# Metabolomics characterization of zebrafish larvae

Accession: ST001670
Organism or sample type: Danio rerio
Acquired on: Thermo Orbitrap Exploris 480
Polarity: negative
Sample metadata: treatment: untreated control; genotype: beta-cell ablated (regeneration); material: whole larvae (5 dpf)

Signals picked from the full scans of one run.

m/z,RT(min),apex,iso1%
103.040,1.11,2.8e6,-
255.233,1.12,9.3e5,-
283.264,1.13,8.7e5,21
103.040,1.18,3.0e6,-
93.009,1.33,8.0e5,-
194.906,1.40,7.0e5,-
93.009,1.47,9.4e5,-
85.004,1.57,7.0e5,-
440.070,1.77,6.9e5,17
412.039,1.78,1.6e6,18
197.003,1.79,2.5e8,7
117.046,1.79,8.0e6,8
198.001,1.79,1.5e6,-
103.040,1.81,2.6e6,-
145.963,1.82,3.9e6,-
196.049,1.83,8.7e5,21
325.184,1.84,3.4e7,19
265.148,1.84,1.5e7,12
212.998,1.84,3.0e6,7
309.174,1.84,2.0e6,16
293.179,1.84,1.6e6,12
363.023,1.84,1.6e6,11
353.200,1.84,1.1e6,23
311.169,1.85,3.7e7,18
297.153,1.85,1.6e7,17
339.200,1.85,4.0e6,21
330.916,1.85,3.0e6,15
365.038,1.85,2.5e6,17
260.023,1.85,2.4e6,-
497.167,1.85,2.1e6,34
249.077,1.85,1.3e6,27
255.088,1.85,1.2e6,28
283.137,1.85,8.0e5,22
397.226,1.85,7.9e5,15
248.080,1.87,1.8e7,28
230.990,1.87,5.3e6,6
93.009,1.87,1.1e6,-
339.164,1.87,8.2e5,25
85.004,1.88,7.8e5,-
241.072,1.89,4.8e6,25
509.331,1.90,8.2e6,34
341.179,1.90,6.3e6,18
434.237,1.90,4.4e6,27
234.064,1.90,1.4e6,26
325.149,1.90,1.0e6,19
465.304,1.90,7.8e5,33
227.997,1.90,7.5e5,-
408.221,1.91,3.4e6,28
412.253,1.91,1.2e6,28
418.300,1.91,8.1e5,35
327.164,1.92,5.6e6,17
157.901,1.92,2.8e6,-
369.980,1.94,1.3e6,10
388.253,1.94,7.3e5,21
313.148,1.95,1.2e7,18
354.174,1.95,5.3e6,20
348.221,1.95,3.6e6,19
362.237,1.95,3.3e6,19
360.221,1.95,2.1e6,19
346.206,1.95,1.7e6,21
358.206,1.95,1.4e6,20
356.190,1.95,8.5e5,25
376.253,1.95,7.1e5,-
334.206,1.96,7.6e6,19
320.190,1.96,7.5e6,17
318.175,1.96,6.5e6,16
332.190,1.96,6.0e6,17
330.174,1.96,3.4e6,19
344.190,1.96,1.3e6,19
302.034,1.96,8.2e5,13
306.175,2.00,1.1e7,14
299.132,2.00,1.0e7,16
304.159,2.00,3.8e6,13
330.138,2.00,3.7e6,15
328.158,2.00,2.9e6,22
112.986,2.00,2.6e6,3
311.186,2.00,8.4e5,16
244.029,2.01,8.3e6,10
302.143,2.01,7.0e5,19
126.905,2.02,2.3e6,-
515.305,2.02,1.5e6,34
292.159,2.03,6.3e6,14
285.117,2.03,2.7e6,19
290.143,2.03,1.9e6,13
213.012,2.03,1.4e6,23
355.159,2.03,8.8e5,16
226.830,2.04,2.2e6,-
207.012,2.04,1.2e6,12
400.180,2.05,1.3e7,20
276.127,2.05,5.0e6,13
378.232,2.06,7.5e5,25
250.014,2.08,3.4e7,6
215.013,2.08,8.4e6,7
246.985,2.08,2.1e6,7
278.143,2.09,7.3e6,12
274.112,2.09,7.1e6,13
357.101,2.09,1.8e6,21
341.143,2.09,1.8e6,15
447.134,2.09,1.3e6,19
103.040,2.10,2.8e6,-
239.129,2.11,1.3e6,18
112.986,2.11,9.9e5,-
327.233,2.12,1.2e7,22
264.128,2.12,3.9e6,10
262.112,2.12,2.6e6,10
199.007,2.12,1.9e6,11
231.549,2.12,1.2e6,-
344.153,2.12,8.9e5,22
116.929,2.12,8.1e5,-
93.009,2.12,8.1e5,-
529.284,2.12,7.8e5,29
301.217,2.13,1.7e6,22
254.982,2.13,1.2e6,-
348.185,2.13,8.1e5,20
171.012,2.15,1.5e6,-
320.154,2.15,1.3e6,17
250.112,2.16,4.1e6,11
327.127,2.17,5.6e6,17
277.181,2.17,2.5e6,18
309.171,2.17,2.3e6,18
297.244,2.17,1.9e6,18
249.150,2.17,1.5e6,22
350.201,2.17,8.9e5,16
172.007,2.18,2.4e7,6
605.406,2.18,2.0e6,43
318.138,2.18,1.6e6,18
279.233,2.18,1.5e6,20
384.149,2.18,7.0e5,25
253.217,2.18,6.9e5,18
248.096,2.19,3.8e6,11
269.212,2.19,2.5e6,17
227.202,2.19,1.5e6,16
301.121,2.19,8.9e5,19
270.207,2.19,8.3e5,17
293.176,2.20,2.0e7,18
253.123,2.20,8.3e5,16
227.997,2.20,8.2e5,-
199.170,2.20,8.2e5,11
236.105,2.22,2.0e6,14
153.473,2.22,1.6e6,10
329.047,2.23,2.7e6,13
134.895,2.23,1.4e6,-
221.155,2.23,1.1e6,14
116.929,2.23,8.6e5,-
372.053,2.23,7.1e5,-
93.009,2.24,9.1e5,-
334.169,2.24,8.2e5,20
311.223,2.24,8.1e5,19
255.233,2.25,1.2e7,16
294.138,2.25,1.6e6,8
171.139,2.25,1.2e6,9
241.181,2.25,1.2e6,14
267.091,2.25,9.3e5,12
313.079,2.26,3.1e6,22
374.245,2.26,2.2e6,23
417.250,2.26,1.8e6,24
420.251,2.26,9.3e5,25
343.170,2.26,8.4e5,22
531.299,2.27,6.4e7,31
313.112,2.27,4.6e6,14
165.041,2.27,1.9e6,-
534.299,2.27,9.3e5,20
247.044,2.27,9.0e5,-
283.192,2.27,7.3e5,17
239.060,2.28,5.7e6,-
281.249,2.28,2.5e6,19
223.028,2.28,2.1e6,-
240.059,2.28,7.0e5,10
197.118,2.29,1.1e6,14
297.047,2.29,9.2e5,21
161.914,2.31,1.4e6,-
157.123,2.31,8.6e5,9
292.122,2.31,7.4e5,15
117.046,2.33,6.4e6,8
253.145,2.34,1.4e6,15
254.049,2.34,1.1e6,10
209.155,2.34,7.3e5,15
878.497,2.35,4.5e6,56
491.207,2.35,1.0e6,36
222.081,2.36,1.6e6,9
129.056,2.37,5.3e6,7
381.192,2.39,5.3e6,22
143.108,2.39,2.6e6,8
206.082,2.39,2.6e6,10
880.510,2.39,2.1e6,-
213.150,2.39,8.9e5,12
444.188,2.39,8.1e5,19
219.031,2.40,1.7e6,4
233.046,2.40,1.6e6,4
389.218,2.40,1.0e6,21
757.614,2.40,8.3e5,-
299.096,2.41,2.5e6,14
242.049,2.42,2.1e6,13
299.027,2.42,6.9e5,-
228.034,2.44,1.4e7,10
375.202,2.44,9.0e5,15
266.107,2.48,1.6e6,11
151.033,2.50,9.0e7,8
117.046,2.50,2.9e7,7
197.039,2.50,1.9e6,-
183.066,2.50,1.2e6,10
93.009,2.50,1.1e6,-
187.010,2.50,8.3e5,8
290.107,2.50,7.3e5,17
194.039,2.51,1.6e6,10
85.004,2.51,1.1e6,-
806.497,2.53,2.1e6,52
115.040,2.53,7.6e5,-
832.513,2.53,7.4e5,-
300.996,2.55,8.4e6,10
881.518,2.55,4.4e6,49
361.187,2.55,2.3e6,18
257.006,2.55,1.4e6,10
208.065,2.56,7.7e6,7
115.040,2.56,2.4e6,5
855.502,2.56,2.1e6,47
264.091,2.56,1.7e6,12
171.103,2.56,9.8e5,10
285.080,2.58,2.6e6,14
118.049,2.58,1.1e6,-
206.049,2.58,8.4e5,-
547.295,2.62,1.1e6,28
179.035,2.62,1.0e6,11
288.929,2.62,7.1e5,15
239.060,2.63,8.8e5,-
216.063,2.66,3.1e6,9
347.171,2.66,1.3e6,18
883.534,2.67,6.8e6,54
213.063,2.67,4.0e6,8
230.078,2.67,2.0e6,9
189.004,2.68,1.4e6,-
80.917,2.69,3.7e6,-
78.919,2.69,3.3e6,-
268.930,2.69,7.1e5,7
242.176,2.70,4.5e6,14
246.992,2.70,4.2e6,8
271.065,2.70,4.1e6,13
196.000,2.70,3.1e6,16
178.844,2.70,1.4e6,-
180.842,2.70,1.4e6,-
93.009,2.70,1.0e6,-
243.160,2.70,9.3e5,14
222.765,2.70,9.3e5,-
224.763,2.70,7.0e5,-
117.046,2.72,8.1e5,-
169.850,2.73,1.3e6,-
167.035,2.73,1.2e6,8
167.852,2.73,9.3e5,-
121.030,2.75,6.8e6,8
834.529,2.75,5.6e6,51
329.190,2.75,2.8e6,18
103.040,2.75,2.4e6,-
181.000,2.75,1.5e6,6
195.539,2.75,1.2e6,15
283.264,2.76,7.5e6,20
194.049,2.76,1.0e6,9
231.124,2.77,1.3e6,13
261.007,2.77,8.2e5,9
244.029,2.78,1.7e6,9
142.981,2.78,8.6e5,-
228.161,2.78,7.1e5,12
258.044,2.79,4.7e6,11
101.024,2.79,1.2e6,-
333.156,2.79,1.1e6,15
285.055,2.80,1.6e7,11
243.045,2.80,1.3e6,10
93.009,2.80,1.2e6,4
229.058,2.81,1.5e6,9
258.102,2.82,3.6e6,26
232.058,2.82,1.7e6,7
188.531,2.82,1.1e6,17
186.052,2.82,8.9e5,7
517.211,2.82,8.7e5,24
397.187,2.84,5.1e6,20
460.155,2.84,3.4e6,28
131.071,2.84,3.1e6,6
238.092,2.84,1.2e6,7
315.175,2.84,1.1e6,15
214.145,2.84,7.1e5,-
185.082,2.84,6.9e5,12
288.055,2.85,1.3e6,11
305.161,2.86,4.1e6,16
251.094,2.86,3.5e6,23
141.019,2.86,9.5e5,-
503.196,2.86,8.9e5,29
359.092,2.86,7.4e5,17
278.061,2.87,1.5e6,12
530.789,2.87,7.5e5,-
358.017,2.88,1.0e7,14
185.009,2.88,6.7e6,6
244.086,2.88,2.7e6,23
885.548,2.88,1.9e6,56
178.066,2.88,1.6e6,5
188.083,2.88,1.2e6,11
552.273,2.88,1.1e6,27
282.946,2.88,8.9e5,-
85.030,2.88,8.4e5,-
284.944,2.88,7.4e5,-
609.331,2.89,4.7e6,37
617.273,2.89,3.2e6,32
331.072,2.89,2.6e6,11
524.278,2.89,2.3e6,27
612.330,2.89,2.1e6,41
343.072,2.89,1.7e6,19
237.079,2.89,1.5e6,22
626.346,2.89,1.4e6,43
619.288,2.89,1.0e6,30
301.159,2.89,9.6e5,17
583.316,2.89,8.3e5,31
496.268,2.89,7.8e5,23
218.068,2.90,1.5e6,9
287.143,2.90,7.8e5,13
461.114,2.91,7.2e5,25
369.130,2.93,1.7e6,15
372.130,2.93,7.1e5,20
116.929,2.94,7.8e5,-
178.051,2.95,1.7e7,10
93.009,2.98,8.5e5,-
293.078,3.03,1.7e6,14
103.040,3.07,2.9e6,-
90.019,3.07,1.0e6,-
87.009,3.07,7.4e5,-
116.929,3.09,9.9e5,-
116.929,3.14,8.6e5,-
170.997,3.21,1.0e6,-
117.056,3.24,7.7e5,-
94.981,3.30,1.9e6,-
117.056,3.30,7.9e5,-
136.040,3.30,7.4e5,9
299.008,3.32,1.1e6,-
94.981,3.35,1.6e6,-
85.004,3.35,7.0e5,-
93.009,3.36,1.1e6,5
117.056,3.38,7.9e5,-
117.056,3.42,8.6e5,-
93.009,3.44,1.1e6,-
217.035,3.45,1.7e6,9
85.004,3.50,6.8e5,-
93.009,3.51,9.2e5,-
134.895,3.53,3.6e6,-
253.012,3.53,3.1e6,-
211.061,3.53,1.0e6,-
94.981,3.53,8.7e5,-
93.009,3.57,1.0e6,-
191.020,3.58,8.3e5,-
136.892,3.61,1.1e6,-
99.009,3.61,8.3e5,-
602.302,3.62,9.5e5,30
238.996,3.66,3.5e6,9
271.023,3.66,1.7e6,9
255.009,3.66,9.3e5,-
254.991,3.66,9.0e5,8
362.101,3.66,8.2e5,19
93.009,3.70,9.6e5,-
556.318,3.71,1.7e6,31
530.302,3.78,6.6e6,25
181.051,3.78,2.9e6,10
558.334,3.78,1.9e6,31
93.009,3.83,8.2e5,-
85.004,3.89,7.9e5,-
256.061,3.92,1.2e6,-
175.025,3.92,1.1e6,8
480.310,3.93,4.4e6,27
252.088,3.94,1.2e7,12
220.084,3.94,7.2e6,10
340.104,3.94,5.8e6,17
203.020,3.94,2.0e6,10
293.078,3.94,1.9e6,15
292.069,3.94,1.5e6,-
288.065,3.94,1.3e6,13
218.068,3.94,1.1e6,10
376.081,3.94,1.0e6,-
181.000,3.94,1.0e6,6
124.991,3.94,8.0e5,-
99.009,3.94,7.5e5,-
222.077,3.96,8.3e6,13
117.028,3.96,1.8e6,-
452.278,3.98,1.5e6,24
241.119,4.00,1.3e6,15
93.009,4.04,8.9e5,-
834.508,4.38,9.5e5,55
235.067,4.39,2.2e6,-
234.063,4.43,2.3e7,-
85.004,4.43,7.8e5,-
330.061,4.44,8.7e5,11
160.936,4.46,1.6e6,-
589.176,4.49,1.6e6,25
293.078,4.49,1.4e6,-
529.155,4.49,1.1e6,-
294.084,4.51,4.9e7,12
185.028,4.51,2.6e6,-
226.996,4.52,9.3e6,7
93.009,4.53,1.1e6,-
80.965,4.61,1.1e6,-
110.976,4.65,1.3e6,-
80.965,4.65,1.2e6,-
346.046,4.65,8.3e5,-
406.067,4.66,9.5e5,-
93.009,4.69,9.8e5,-
99.009,4.74,7.7e5,7
